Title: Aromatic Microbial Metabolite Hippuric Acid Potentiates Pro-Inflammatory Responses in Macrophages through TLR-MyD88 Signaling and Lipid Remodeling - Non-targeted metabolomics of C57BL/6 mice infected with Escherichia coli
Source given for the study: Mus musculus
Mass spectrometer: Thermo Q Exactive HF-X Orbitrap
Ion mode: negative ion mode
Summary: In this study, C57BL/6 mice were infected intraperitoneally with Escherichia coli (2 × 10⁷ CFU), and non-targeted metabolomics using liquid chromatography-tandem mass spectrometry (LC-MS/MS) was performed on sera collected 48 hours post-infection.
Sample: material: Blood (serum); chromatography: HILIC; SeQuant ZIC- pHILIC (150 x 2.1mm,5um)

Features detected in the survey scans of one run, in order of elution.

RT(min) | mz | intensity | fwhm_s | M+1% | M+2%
5.82 | 210.044 | 1.2e5 | 41 | - | -
5.82 | 166.058 | 1.1e5 | 16 | - | -
5.84 | 144.975 | 1.7e5 | 212 | - | -
5.86 | 121.030 | 5.3e6 | 5 | - | -
5.86 | 147.030 | 1.2e5 | 8 | - | -
5.90 | 73.029 | 3.9e6 | 6 | - | -
5.90 | 80.917 | 2.0e6 | 8 | - | -
5.90 | 79.957 | 1.2e5 | 19 | - | -
5.91 | 87.045 | 5.3e6 | 9 | - | -
5.91 | 129.092 | 3.3e6 | 7 | - | -
5.91 | 112.986 | 2.3e6 | 9 | - | -
5.91 | 84.009 | 1.5e6 | 15 | - | -
5.93 | 169.850 | 1.8e5 | 31 | - | -
5.93 | 253.884 | 1.6e5 | 27 | - | -
5.95 | 121.029 | 5.5e6 | 3 | - | -
5.97 | 87.045 | 5.4e6 | 11 | - | -
5.97 | 73.030 | 3.7e6 | 16 | - | -
5.97 | 171.139 | 2.7e6 | 14 | - | -
5.97 | 115.040 | 1.0e6 | 8 | - | -
5.97 | 152.035 | 7.6e5 | 16 | - | -
5.97 | 332.860 | 4.3e5 | 29 | - | -
5.99 | 121.029 | 5.8e6 | 7 | - | -
5.99 | 254.882 | 1.7e6 | 32 | - | -
5.99 | 255.882 | 1.7e5 | 28 | - | -
5.99 | 290.007 | 1.5e5 | 22 | - | -
6.01 | 252.884 | 1.8e6 | 32 | - | -
6.01 | 76.970 | 1.0e6 | 14 | - | -
6.01 | 292.005 | 1.1e5 | 24 | - | -
6.01 | 256.879 | 1.1e5 | 29 | - | -
6.03 | 78.919 | 1.9e6 | 19 | - | -
6.03 | 140.919 | 6.1e5 | 25 | - | -
6.03 | 330.862 | 4.4e5 | 28 | 24 | -
6.03 | 250.037 | 1.6e5 | 211 | - | -
6.03 | 166.058 | 1.0e5 | 25 | - | -
6.07 | 172.958 | 1.8e6 | 14 | - | -
6.07 | 95.980 | 9.8e5 | 9 | - | -
6.07 | 167.852 | 1.2e5 | 32 | - | -
6.08 | 112.986 | 2.1e6 | 9 | - | -
6.08 | 115.040 | 1.0e6 | 9 | - | -
6.08 | 102.056 | 8.3e5 | 131 | - | -
6.08 | 377.142 | 3.3e5 | 213 | - | -
6.10 | 170.997 | 1.2e6 | 23 | - | -
6.10 | 139.007 | 2.4e5 | 8 | - | -
6.12 | 75.009 | 1.9e6 | 6 | - | -
6.12 | 85.030 | 7.8e5 | 6 | - | -
6.12 | 94.989 | 9.0e4 | 33 | - | -
6.14 | 470.009 | 2.6e5 | 111 | - | -
6.14 | 136.101 | 2.2e5 | 18 | - | -
6.14 | 358.881 | 1.3e5 | 61 | - | -
6.14 | 105.936 | 1.0e5 | 51 | - | -
6.16 | 147.030 | 1.7e5 | 14 | - | -
6.18 | 93.001 | 1.2e6 | 17 | - | -
6.20 | 87.045 | 5.5e6 | 27 | - | -
6.20 | 112.986 | 2.0e6 | 8 | - | -
6.20 | 96.977 | 6.5e5 | 38 | - | -
6.22 | 84.009 | 1.5e6 | 12 | - | -
6.22 | 115.040 | 1.0e6 | 14 | - | -
6.22 | 194.906 | 8.9e5 | 10 | - | -
6.22 | 79.957 | 1.2e5 | 10 | - | -
6.25 | 73.030 | 3.7e6 | 7 | - | -
6.25 | 129.092 | 3.5e6 | 6 | - | -
6.25 | 75.009 | 1.8e6 | 6 | - | -
6.25 | 95.980 | 1.0e6 | 8 | - | -
6.25 | 76.970 | 9.7e5 | 8 | - | -
6.25 | 411.090 | 2.4e5 | 129 | - | -
6.25 | 147.030 | 1.9e5 | 14 | - | -
6.29 | 85.030 | 7.1e5 | 12 | - | -
6.31 | 73.029 | 3.7e6 | 15 | - | -
6.31 | 84.009 | 1.6e6 | 5 | - | -
6.31 | 235.954 | 2.6e5 | 96 | - | -
6.31 | 343.064 | 2.4e5 | 25 | - | -
6.31 | 414.876 | 2.3e5 | 34 | 36 | -
6.31 | 194.940 | 1.2e5 | 38 | - | -
6.31 | 79.957 | 9.4e4 | 9 | - | -
6.31 | 366.035 | 9.1e4 | 52 | - | -
6.33 | 166.059 | 1.1e5 | 32 | - | -
6.33 | 156.946 | 9.3e4 | 24 | - | -
6.35 | 85.029 | 7.2e5 | 51 | - | -
6.35 | 96.977 | 6.4e5 | 7 | - | -
6.35 | 206.047 | 2.8e5 | 210 | - | -
6.35 | 355.098 | 1.7e5 | 63 | - | -
6.35 | 529.976 | 9.6e4 | 40 | - | -
6.39 | 134.973 | 1.2e5 | 25 | - | -
6.41 | 172.958 | 3.0e6 | 25 | - | -
6.41 | 84.009 | 1.5e6 | 27 | - | -
6.41 | 311.070 | 3.2e5 | 26 | - | -
6.41 | 173.957 | 2.7e5 | 24 | - | -
6.41 | 174.955 | 1.3e5 | 27 | - | -
6.42 | 75.009 | 1.7e6 | 10 | - | -
6.42 | 95.980 | 1.1e6 | 5 | - | -
6.42 | 115.040 | 1.0e6 | 11 | - | -
6.42 | 76.970 | 9.9e5 | 9 | - | -
6.42 | 96.977 | 6.8e5 | 14 | - | -
6.42 | 154.947 | 4.5e5 | 33 | - | -
6.42 | 252.924 | 1.3e5 | 50 | - | -
6.42 | 125.900 | 1.1e5 | 18 | - | -
6.44 | 129.092 | 3.3e6 | 6 | - | -
6.44 | 272.883 | 3.4e5 | 66 | - | -
6.44 | 123.902 | 3.2e5 | 16 | - | -
6.44 | 474.843 | 2.8e5 | 26 | 37 | -
6.46 | 98.967 | 1.1e6 | 5 | - | -
6.48 | 121.029 | 5.6e6 | 16 | - | -
6.48 | 76.970 | 9.6e5 | 3 | - | -
6.50 | 96.970 | 5.7e6 | 6 | - | -
6.50 | 208.935 | 5.6e6 | 6 | - | -
6.50 | 194.906 | 1.1e6 | 36 | - | -
6.50 | 168.059 | 1.1e5 | 88 | - | -
6.52 | 195.906 | 1.6e5 | 54 | - | -
6.56 | 129.092 | 3.2e6 | 10 | - | -
6.56 | 93.001 | 1.2e6 | 69 | - | -
6.56 | 224.013 | 2.5e5 | 11 | - | -
6.58 | 73.029 | 3.6e6 | 16 | - | -
6.58 | 76.970 | 1.0e6 | 7 | - | -
6.58 | 154.058 | 7.3e5 | 6 | - | -
6.58 | 394.857 | 1.0e5 | 19 | - | -
6.59 | 171.139 | 2.5e6 | 7 | - | -
6.59 | 170.997 | 1.2e6 | 17 | - | -
6.61 | 169.834 | 1.1e5 | 20 | - | -
6.63 | 184.061 | 1.6e5 | 47 | - | -
6.63 | 200.041 | 1.3e5 | 17 | - | -
6.65 | 121.029 | 5.4e6 | 20 | - | -
6.65 | 170.997 | 1.2e6 | 10 | - | -
6.65 | 244.119 | 2.5e5 | 69 | - | -
6.67 | 174.957 | 5.3e5 | 32 | - | -
6.69 | 171.139 | 2.3e6 | 69 | - | -
6.69 | 373.003 | 2.0e5 | 20 | - | -
6.69 | 95.976 | 1.8e5 | 51 | - | -
6.71 | 143.108 | 5.7e6 | 6 | - | -
6.71 | 199.038 | 2.4e6 | 27 | - | -
6.71 | 147.030 | 3.0e5 | 17 | - | -
6.73 | 154.037 | 8.4e5 | 35 | - | -
6.73 | 328.023 | 1.2e5 | 15 | - | -
6.74 | 75.009 | 1.4e6 | 11 | - | -
6.74 | 127.026 | 9.7e4 | 45 | - | -
6.74 | 303.012 | 9.3e4 | 11 | - | -
6.76 | 154.058 | 2.4e6 | 11 | - | -
6.76 | 134.895 | 1.8e6 | 6 | - | -
6.76 | 92.928 | 1.4e6 | 15 | - | -
6.76 | 380.989 | 2.0e5 | 21 | - | -
6.78 | 87.045 | 4.6e6 | 5 | - | -
6.78 | 137.987 | 4.9e5 | 75 | - | -
6.78 | 370.868 | 9.9e4 | 53 | - | -
6.80 | 98.974 | 2.7e5 | 11 | - | -
6.80 | 147.030 | 2.2e5 | 14 | - | -
6.80 | 140.072 | 2.1e5 | 85 | - | -
6.80 | 156.053 | 1.2e5 | 18 | - | -
6.80 | 153.054 | 1.1e5 | 17 | - | -
6.80 | 172.036 | 1.0e5 | 19 | - | -
6.80 | 362.058 | 9.4e4 | 12 | - | -
6.80 | 167.837 | 9.4e4 | 14 | - | -
6.82 | 136.863 | 1.1e5 | 18 | - | -
6.82 | 243.087 | 9.1e4 | 26 | - | -
6.84 | 73.029 | 3.1e6 | 5 | - | -
6.84 | 96.977 | 5.7e5 | 3 | - | -
6.84 | 166.051 | 3.1e5 | 45 | - | -
6.86 | 196.065 | 2.2e6 | 18 | - | -
6.86 | 188.093 | 1.0e6 | 35 | - | -
6.86 | 273.101 | 3.3e5 | 30 | - | -
6.86 | 208.928 | 1.7e5 | 15 | - | -
6.86 | 98.965 | 1.4e5 | 7 | - | -
6.86 | 216.088 | 1.0e5 | 21 | - | -
6.88 | 96.977 | 4.0e5 | 6 | - | -
6.88 | 190.034 | 1.9e5 | 15 | - | -
6.88 | 96.961 | 1.1e5 | 19 | - | -
6.89 | 209.934 | 2.4e6 | 17 | 13 | -
6.89 | 164.839 | 6.1e5 | 7 | - | -
6.89 | 189.077 | 2.6e5 | 29 | - | -
6.89 | 457.145 | 2.0e5 | 46 | - | -
6.89 | 417.180 | 1.2e5 | 23 | - | -
6.91 | 112.986 | 1.7e6 | 24 | - | -
6.91 | 84.009 | 1.5e6 | 18 | - | -
6.93 | 130.957 | 3.4e6 | 18 | - | -
6.93 | 210.938 | 3.5e5 | 7 | - | -
6.93 | 268.901 | 3.4e5 | 26 | - | -
6.93 | 270.898 | 1.5e5 | 27 | - | -
6.93 | 215.033 | 1.4e5 | 39 | - | -
6.93 | 275.098 | 1.2e5 | 26 | - | -
6.95 | 101.061 | 5.6e6 | 7 | - | -
6.95 | 75.009 | 1.3e6 | 33 | - | -
6.95 | 134.865 | 3.2e5 | 48 | - | -
6.95 | 208.929 | 2.1e5 | 23 | - | -
6.95 | 123.022 | 2.0e5 | 82 | - | -
6.95 | 205.075 | 1.9e5 | 12 | - | -
6.95 | 290.906 | 1.8e5 | 27 | - | -
6.95 | 208.930 | 1.7e5 | 10 | - | -
6.97 | 138.020 | 5.7e6 | 7 | - | -
6.97 | 115.076 | 5.5e6 | 6 | - | -
6.97 | 121.029 | 4.7e6 | 11 | - | -
6.97 | 211.931 | 1.1e6 | 32 | 17 | -
6.97 | 131.957 | 1.6e5 | 24 | - | -
6.97 | 189.096 | 1.1e5 | 36 | - | -
6.99 | 157.123 | 5.6e6 | 7 | - | -
6.99 | 143.108 | 5.2e6 | 6 | - | -
6.99 | 92.928 | 3.0e6 | 14 | - | -
6.99 | 134.895 | 2.9e6 | 14 | - | -
6.99 | 73.029 | 2.9e6 | 14 | - | -
6.99 | 76.970 | 9.4e5 | 15 | - | -
6.99 | 277.931 | 2.0e5 | 34 | - | -
6.99 | 392.883 | 1.7e5 | 24 | 33 | -
6.99 | 278.929 | 1.4e5 | 33 | - | -
